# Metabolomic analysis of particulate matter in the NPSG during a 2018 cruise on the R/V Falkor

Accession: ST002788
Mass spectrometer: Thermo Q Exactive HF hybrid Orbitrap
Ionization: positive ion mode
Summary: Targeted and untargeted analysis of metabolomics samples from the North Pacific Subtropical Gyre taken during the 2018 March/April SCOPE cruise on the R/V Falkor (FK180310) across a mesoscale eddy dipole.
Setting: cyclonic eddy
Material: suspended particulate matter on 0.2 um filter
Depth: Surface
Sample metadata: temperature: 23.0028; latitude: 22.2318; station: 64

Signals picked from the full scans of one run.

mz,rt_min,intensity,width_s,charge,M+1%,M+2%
181.031,9.78,4.8e6,192,-,-,-
239.022,9.78,7.5e5,46,-,-,-
199.042,9.78,7.1e5,197,-,-,-
126.022,9.82,9.8e5,19,-,-,-
140.004,9.82,6.5e5,191,-,-,-
183.029,9.84,1.3e6,191,-,-,-
164.067,9.86,1.9e7,201,1,3,15
165.067,9.86,2.0e6,201,1,10,-
303.119,9.86,1.1e6,18,1,12,-
197.009,9.86,9.1e5,198,-,-,-
146.093,9.86,5.9e5,12,-,-,-
82.014,9.90,2.8e6,200,-,-,-
209.048,9.90,2.5e6,17,1,7,4
158.015,9.90,5.0e5,196,-,-,-
84.012,9.90,5.0e5,202,-,-,-
166.046,9.96,1.2e6,201,1,12,18
147.077,9.98,7.3e6,14,1,5,-
130.050,9.99,4.4e6,14,1,5,-
84.045,9.99,1.0e6,15,1,6,-
286.113,10.04,1.8e6,21,-,-,-
360.150,10.07,6.1e5,15,-,-,-
372.191,10.08,7.4e5,14,-,-,-
333.129,10.14,2.5e6,14,1,14,3
152.071,10.16,5.7e5,385,-,-,-
104.071,10.23,1.5e6,18,-,-,-
312.041,10.23,5.8e5,59,-,-,-
367.094,10.45,8.7e5,79,-,-,-
76.040,10.46,1.5e6,15,-,-,-
111.092,10.46,5.0e5,4,-,-,-
87.092,10.46,4.9e5,5,-,-,-
180.062,10.48,1.1e6,15,1,12,16
353.056,10.75,5.3e5,31,1,11,-
130.050,10.88,6.6e5,15,1,6,-
148.061,10.90,3.3e6,15,1,6,-
84.045,10.90,4.8e5,14,-,-,-
372.191,10.99,5.9e5,11,-,-,-
141.051,11.00,6.1e6,203,-,-,-
92.037,11.16,6.3e5,364,-,-,-
139.018,11.29,3.0e6,203,1,5,-
142.052,11.46,7.5e5,202,-,-,-
100.025,11.49,2.2e6,201,1,2,15
97.065,11.62,7.5e5,544,-,-,-
312.041,11.78,5.0e5,96,-,-,-
95.086,11.84,4.3e5,564,-,-,-
296.046,12.59,9.8e5,192,1,5,-
62.061,12.65,4.6e6,101,-,-,-
87.092,12.71,1.8e6,4,-,-,-
120.973,12.71,8.9e5,4,-,-,-
62.983,12.71,6.8e5,5,-,-,-
89.072,12.71,4.6e5,4,-,-,-
87.092,12.84,2.7e6,5,-,-,-
89.072,12.84,5.1e5,5,-,-,-
101.071,12.84,4.7e5,5,-,-,-
122.007,12.87,3.1e6,5,1,11,15
62.983,12.87,2.4e6,4,-,-,-
186.944,12.87,1.9e6,5,-,-,-
120.973,12.87,1.8e6,5,-,-,-
126.103,12.87,8.0e5,5,-,-,-
64.017,12.87,5.7e5,5,-,-,-
103.087,12.87,5.2e5,8,-,-,-
163.033,12.87,4.9e5,5,-,-,-
128.954,12.90,1.5e7,5,-,-,-
111.092,12.90,1.4e6,5,-,-,-
97.077,12.90,6.5e5,5,-,-,-
113.108,12.90,5.4e5,195,-,-,-
124.087,12.90,5.3e5,77,-,-,-
109.076,12.90,5.1e5,4,-,-,-
111.081,13.00,6.2e5,579,-,-,-
123.081,13.02,1.4e6,522,-,-,-
338.342,13.02,9.1e5,306,-,-,-
169.086,13.02,7.9e5,530,-,-,-
142.939,13.03,1.6e6,4,-,-,-
224.979,13.03,1.4e6,6,-,-,-
87.092,13.03,6.2e5,4,-,-,-
142.939,13.09,2.6e6,4,-,-,-
142.939,13.17,6.8e6,3,-,-,-
137.983,13.17,4.6e6,5,-,-,-
118.087,13.17,2.8e6,16,1,5,-
252.977,13.17,2.4e6,4,-,-,-
470.882,13.17,2.0e6,4,1,18,32
87.092,13.17,2.0e6,3,-,-,-
396.914,13.17,1.7e6,4,1,14,25
224.979,13.17,1.6e6,4,-,-,-
322.947,13.17,1.0e6,4,-,-,-
111.092,13.17,9.9e5,4,-,-,-
353.936,13.17,9.1e5,280,-,-,-
367.971,13.17,8.9e5,4,-,-,-
235.951,13.17,7.3e5,4,-,-,-
482.966,13.17,6.9e5,5,-,-,-
281.920,13.17,6.6e5,4,-,-,-
585.876,13.17,6.2e5,4,-,-,-
700.868,13.17,6.1e5,5,-,-,-
64.017,13.17,6.0e5,4,-,-,-
179.010,13.17,5.9e5,5,-,-,-
597.960,13.17,5.9e5,4,-,-,-
97.077,13.17,4.8e5,4,-,-,-
89.072,13.17,4.7e5,5,-,-,-
355.935,13.17,4.5e5,145,-,-,-
712.954,13.17,4.3e5,4,-,-,-
144.982,13.18,2.3e6,627,-,-,-
248.022,13.20,7.5e6,23,-,-,-
276.965,13.20,6.4e6,43,-,-,-
94.046,13.20,5.6e6,606,-,-,-
580.920,13.20,3.7e6,25,1,18,37
363.016,13.20,3.2e6,20,-,-,-
478.010,13.20,2.4e6,17,1,7,17
292.942,13.20,1.6e6,38,-,-,-
481.904,13.20,9.3e5,27,-,-,-
95.044,13.20,9.2e5,378,-,-,-
135.024,13.20,8.1e5,27,-,-,-
822.992,13.20,7.7e5,14,1,27,31
250.018,13.20,7.0e5,22,-,-,-
94.546,13.20,6.8e5,76,-,-,-
333.969,13.20,6.2e5,35,-,-,-
252.965,13.20,5.7e5,35,1,15,21
365.011,13.20,4.4e5,19,-,-,-
465.926,13.22,1.1e7,27,1,16,32
391.958,13.22,6.3e6,29,1,18,26
695.914,13.22,3.3e6,17,1,20,43
317.991,13.22,2.7e6,37,1,16,22
593.004,13.22,2.4e6,17,1,9,26
230.995,13.22,2.0e6,23,-,-,-
494.869,13.22,1.4e6,27,1,33,49
260.001,13.22,1.4e6,53,-,-,-
366.910,13.22,1.3e6,28,-,-,-
368.943,13.22,1.3e6,27,1,14,24
294.975,13.22,1.2e6,29,1,15,21
420.901,13.22,9.7e5,44,1,34,38
448.899,13.22,7.0e5,28,1,16,29
293.991,13.22,6.8e5,33,1,16,18
596.898,13.22,5.8e5,24,-,-,-
114.559,13.22,4.4e5,39,-,-,-
469.918,13.22,4.2e5,22,-,-,-
133.028,13.23,1.7e7,27,-,-,-
350.932,13.23,4.3e6,34,1,17,25
707.998,13.23,1.5e6,17,1,19,30
810.908,13.23,1.1e6,24,1,23,53
367.959,13.23,8.6e5,28,1,16,24
223.005,13.23,4.5e5,53,-,-,-
278.961,13.25,1.3e6,43,-,-,-
218.975,13.26,1.4e6,56,-,-,-
277.965,13.26,9.4e5,43,-,-,-
142.939,13.28,4.0e6,4,-,-,-
137.983,13.28,3.9e6,4,-,-,-
224.979,13.28,1.3e6,4,-,-,-
322.947,13.28,7.3e5,4,-,-,-
87.092,13.28,6.4e5,4,-,-,-
281.920,13.28,5.6e5,4,-,-,-
179.010,13.28,5.2e5,4,-,-,-
64.017,13.28,4.5e5,4,-,-,-
74.097,13.31,1.1e6,617,1,7,-
142.939,13.35,3.2e6,5,-,-,-
252.977,13.35,1.6e6,4,-,-,-
224.979,13.35,1.3e6,4,-,-,-
265.004,13.35,1.2e6,64,-,-,-
585.876,13.35,4.8e5,4,-,-,-
87.092,13.35,4.7e5,4,-,-,-
179.010,13.35,4.5e5,4,-,-,-
245.025,13.37,1.5e6,53,-,-,-
142.939,13.41,8.7e5,4,-,-,-
202.997,13.47,9.5e6,56,1,12,15
221.008,13.47,2.8e6,54,1,12,-
212.095,13.47,1.6e6,63,-,-,-
250.988,13.49,1.6e7,66,-,-,-
244.024,13.49,1.1e7,56,-,-,-
246.021,13.49,1.7e6,56,-,-,-
146.980,13.50,1.1e6,620,-,-,-
142.939,13.52,9.1e6,4,-,-,-
137.983,13.52,4.6e6,4,-,-,-
224.979,13.52,2.3e6,4,-,-,-
252.977,13.52,1.8e6,4,-,-,-
396.914,13.52,1.2e6,4,1,17,-
322.946,13.52,1.1e6,4,-,-,-
268.014,13.52,1.1e6,84,-,-,-
87.092,13.52,8.8e5,4,-,-,-
122.007,13.52,8.1e5,4,-,-,-
235.951,13.52,6.8e5,4,-,-,-
64.017,13.52,6.5e5,4,-,-,-
281.920,13.52,6.2e5,4,-,-,-
179.010,13.52,5.5e5,4,-,-,-
384.934,13.58,4.4e5,46,1,35,39
284.004,13.73,4.6e5,53,-,-,-
224.979,13.82,2.0e6,7,1,12,15
142.939,13.82,1.7e6,6,-,-,-
296.046,13.90,1.0e6,347,-,-,-
142.939,13.93,4.0e6,4,-,-,-
64.017,13.93,4.7e5,7,-,-,-
87.092,13.93,4.3e5,6,-,-,-
122.007,13.97,2.2e6,6,1,12,14
166.046,14.06,1.1e6,355,-,-,-
122.007,14.31,2.3e6,4,1,13,16
120.973,14.31,1.1e6,4,-,-,-
142.939,14.31,1.0e6,6,-,-,-
122.007,14.54,2.3e6,7,1,12,15
62.982,14.54,1.4e6,4,-,-,-
120.973,14.54,1.0e6,4,-,-,-
128.954,14.71,4.3e6,7,-,-,-
62.982,14.71,1.1e6,4,-,-,-
120.973,14.71,9.6e5,4,-,-,-
186.944,14.71,8.9e5,8,-,-,-
164.921,14.71,4.8e5,8,-,-,-
140.004,15.38,4.2e5,327,-,-,-
170.069,15.70,8.2e5,25,2,15,-
61.040,16.02,8.9e5,562,-,-,-
182.032,16.41,6.7e5,335,-,-,-
225.021,16.41,6.1e5,325,-,-,-
239.022,16.41,4.3e5,273,-,-,-
181.031,16.57,2.7e6,327,-,-,-
183.029,16.57,7.6e5,330,-,-,-
199.042,16.73,5.4e5,325,-,-,-
175.119,16.75,4.6e6,38,1,6,-
313.001,16.75,5.0e5,325,-,-,-
82.014,17.80,2.4e6,354,-,-,-
102.022,17.80,4.3e5,249,-,-,-
158.015,17.81,4.9e5,291,-,-,-
84.012,17.88,4.4e5,345,-,-,-
155.982,18.04,7.4e5,320,-,-,-
141.051,18.06,5.8e6,357,1,13,-
139.018,18.27,3.5e6,348,1,5,-
151.035,18.27,7.0e5,331,1,4,-
197.009,18.58,8.7e5,326,-,-,-
100.025,18.90,3.0e6,334,1,13,15
97.992,19.02,3.5e6,345,-,-,-
143.049,19.16,8.7e5,357,-,-,-
114.092,19.25,4.2e5,97,-,-,-
61.040,19.35,7.1e5,35,-,-,-
122.007,19.46,4.8e6,31,-,-,-
96.958,19.48,7.6e5,35,-,-,-
124.004,19.49,6.5e5,12,-,-,-
137.984,19.51,6.9e5,27,-,-,-
163.033,19.52,6.4e5,19,-,-,-
123.007,19.52,6.2e5,27,-,-,-
244.935,19.54,4.9e5,21,1,25,27
121.973,19.55,6.3e5,39,1,5,-
284.927,19.55,6.1e5,24,1,27,-
136.950,19.57,6.1e5,44,-,-,-
203.956,19.57,4.7e5,30,-,-,-
120.973,19.60,4.8e6,43,-,-,-
188.942,19.60,1.4e6,61,-,-,-
161.999,19.60,4.4e5,39,1,15,17
122.970,19.61,7.8e5,31,-,-,-
350.899,19.61,4.5e5,27,1,25,-
186.944,19.64,9.8e6,55,1,12,-
162.929,19.64,1.3e6,35,-,-,-
272.970,19.64,4.7e5,58,-,-,-
94.546,19.67,4.4e5,266,-,-,-
202.922,19.73,2.0e6,55,-,-,-
268.894,19.73,1.5e6,61,-,-,-
118.087,19.73,1.0e6,68,-,-,-
226.937,19.75,7.3e6,63,1,13,14
292.908,19.75,7.3e6,67,1,14,15
308.886,19.75,1.1e6,61,-,-,-
252.917,19.75,7.6e5,39,1,19,-
62.061,19.76,1.6e6,4,-,-,-
530.815,19.76,1.5e6,40,-,-,-
358.880,19.81,4.7e6,74,-,-,-
62.061,19.82,1.9e6,6,-,-,-
94.546,19.85,4.9e5,13,-,-,-
332.901,19.88,1.1e6,61,-,-,-
374.858,19.88,8.7e5,69,-,-,-
531.817,19.88,4.5e5,42,-,-,-
359.881,19.90,7.6e5,65,-,-,-
360.877,19.90,6.8e5,60,-,-,-
398.873,19.92,2.7e6,79,1,18,-
62.061,19.94,1.5e6,4,-,-,-
424.852,19.98,8.0e5,41,1,31,-
676.774,20.00,7.2e5,81,-,-,-
62.061,20.01,1.6e6,34,-,-,-
94.546,20.01,5.0e5,18,-,-,-
570.810,20.03,1.4e6,80,1,22,-
464.845,20.04,3.1e6,81,-,-,-
504.837,20.04,5.4e5,74,-,-,-
372.894,20.04,4.3e5,58,-,-,-
400.870,20.06,4.8e5,40,-,-,-
465.847,20.10,6.3e5,64,-,-,-
122.007,20.18,1.7e6,37,-,-,-
414.850,20.24,4.6e5,59,-,-,-
546.794,20.25,4.2e5,63,-,-,-
78.956,20.29,1.1e6,15,-,-,-
564.840,20.37,6.3e5,40,-,-,-
502.814,20.38,7.3e5,50,-,-,-
625.791,20.40,4.6e5,7,-,-,-
94.546,20.43,4.6e5,15,-,-,-
396.874,20.50,5.8e5,49,-,-,-
466.842,20.59,7.7e5,111,-,-,-
62.061,20.62,1.2e6,35,-,-,-
94.546,20.65,5.4e5,26,-,-,-
442.901,20.69,2.0e6,98,-,-,-
123.041,20.72,2.9e6,4,-,-,-
610.866,20.79,5.6e6,94,-,-,-
381.878,20.79,1.3e6,90,-,-,-
320.904,20.79,5.9e5,110,-,-,-
885.797,20.79,5.4e5,17,-,-,-
634.852,20.79,4.2e5,60,-,-,-
102.034,20.82,4.8e5,25,-,-,-
123.041,20.84,2.8e6,29,-,-,-
687.803,20.84,8.2e5,54,-,-,-
709.784,20.84,6.1e5,58,-,-,-
655.833,20.85,7.0e5,57,-,-,-
526.834,20.85,4.7e5,60,-,-,-
862.814,20.87,1.2e6,78,-,-,-
519.839,20.87,7.2e5,51,-,-,-
236.922,20.88,1.4e6,108,-,-,-
571.851,20.88,7.8e5,68,-,-,-
742.757,20.90,1.3e6,70,-,-,-
583.811,20.90,7.1e5,45,-,-,-
128.576,20.90,5.4e5,37,-,-,-
129.332,20.90,4.6e5,21,-,-,-
853.795,20.94,2.1e6,63,-,-,-
403.886,20.94,9.8e5,84,-,-,-
738.812,20.96,4.4e6,67,-,-,-
592.803,20.96,3.3e6,75,-,-,-
811.804,20.96,2.5e6,59,-,-,-
804.759,20.96,1.6e6,62,-,-,-
665.821,20.96,1.4e6,59,-,-,-
698.766,20.96,1.1e6,51,-,-,-
302.905,20.96,7.2e5,56,-,-,-
611.869,20.96,5.5e5,64,-,-,-
550.869,20.96,4.2e5,27,-,-,-
699.797,20.96,4.1e5,22,-,-,-
447.850,20.97,1.1e6,78,-,-,-
751.775,20.97,5.1e5,47,-,-,-
706.341,20.97,4.5e5,24,-,-,-
781.304,20.97,4.5e5,51,-,-,-
169.980,20.99,1.0e6,98,-,-,-
465.887,21.00,6.5e5,91,-,-,-
65.020,21.00,5.5e5,15,-,-,-
106.972,21.00,5.4e5,35,-,-,-
748.332,21.00,4.2e5,48,-,-,-
686.832,21.01,4.8e5,29,-,-,-
854.796,21.01,4.8e5,19,-,-,-
579.866,21.04,6.0e5,63,-,-,-
746.798,21.04,4.4e5,5,-,-,-
168.946,21.06,5.2e7,109,-,-,-
424.865,21.06,1.2e7,91,1,5,-
548.866,21.06,9.5e6,91,-,-,-
208.939,21.06,7.4e6,103,-,-,-
508.847,21.06,6.2e6,82,1,8,-
676.812,21.06,4.3e6,73,-,-,-
636.795,21.06,3.7e6,71,1,9,-
769.812,21.06,3.0e6,57,-,-,-
727.821,21.06,2.9e6,61,-,-,-
275.914,21.06,2.3e6,94,-,-,-
276.915,21.06,1.4e6,98,-,-,-
844.776,21.06,1.2e6,57,-,-,-
342.887,21.06,9.3e5,85,-,-,-
843.306,21.06,6.3e5,48,-,-,-
655.331,21.06,5.1e5,14,-,-,-
886.765,21.06,4.4e5,8,-,-,-
842.804,21.07,2.7e6,53,-,-,-
707.812,21.07,1.5e6,54,-,-,-
864.785,21.07,1.1e6,53,-,-,-
634.820,21.07,1.0e6,56,-,-,-
771.785,21.07,7.5e5,31,-,-,-
435.856,21.07,6.9e5,37,-,-,-
157.084,21.07,6.1e5,53,-,-,-
740.783,21.07,6.0e5,26,-,-,-
170.950,21.07,5.3e5,99,-,-,-
697.322,21.07,4.1e5,57,-,-,-
550.838,21.09,8.2e5,57,-,-,-
633.350,21.09,6.0e5,37,-,-,-
675.341,21.15,7.3e5,50,-,-,-
793.766,21.15,5.5e5,24,-,-,-
62.982,21.16,5.7e7,101,-,-,-
780.803,21.16,1.8e6,57,-,-,-
826.740,21.16,1.3e6,57,-,-,-
633.851,21.16,1.1e6,74,-,-,-
528.888,21.16,5.2e5,73,-,-,-
833.785,21.18,1.1e6,58,-,-,-
875.776,21.18,7.4e5,55,-,-,-
236.933,21.18,5.3e5,19,-,-,-
823.796,21.18,4.5e5,56,-,-,-
128.954,21.19,4.2e8,110,1,1,-
234.918,21.19,1.1e8,105,1,2,-
340.882,21.19,4.7e7,98,1,4,-
654.830,21.19,7.1e6,75,-,-,-
314.903,21.19,5.5e6,98,-,-,-
658.775,21.19,3.7e6,69,-,-,-
674.839,21.19,3.3e6,56,-,-,-
685.830,21.19,3.1e6,57,-,-,-
601.848,21.19,2.4e6,55,1,10,-
354.895,21.19,2.2e6,92,-,-,-
782.776,21.19,1.9e6,71,-,-,-
747.831,21.19,1.7e6,48,-,-,-
623.829,21.19,1.5e6,55,-,-,-
749.803,21.19,1.4e6,57,1,15,-
621.857,21.19,1.4e6,62,-,-,-
559.856,21.19,1.4e6,46,-,-,-
541.820,21.19,1.4e6,59,-,-,-
791.794,21.19,1.3e6,57,1,18,-
251.944,21.19,8.7e5,30,-,-,-
729.794,21.19,8.6e5,44,-,-,-
759.323,21.19,8.4e5,48,2,62,-
605.793,21.19,7.9e5,48,-,-,-
169.950,21.19,7.8e5,106,-,-,-
802.783,21.19,7.2e5,54,-,-,-
398.886,21.19,6.5e5,56,-,-,-
381.904,21.19,6.1e5,94,-,-,-
477.844,21.19,5.2e5,33,-,-,-
866.760,21.19,4.7e5,26,-,-,-
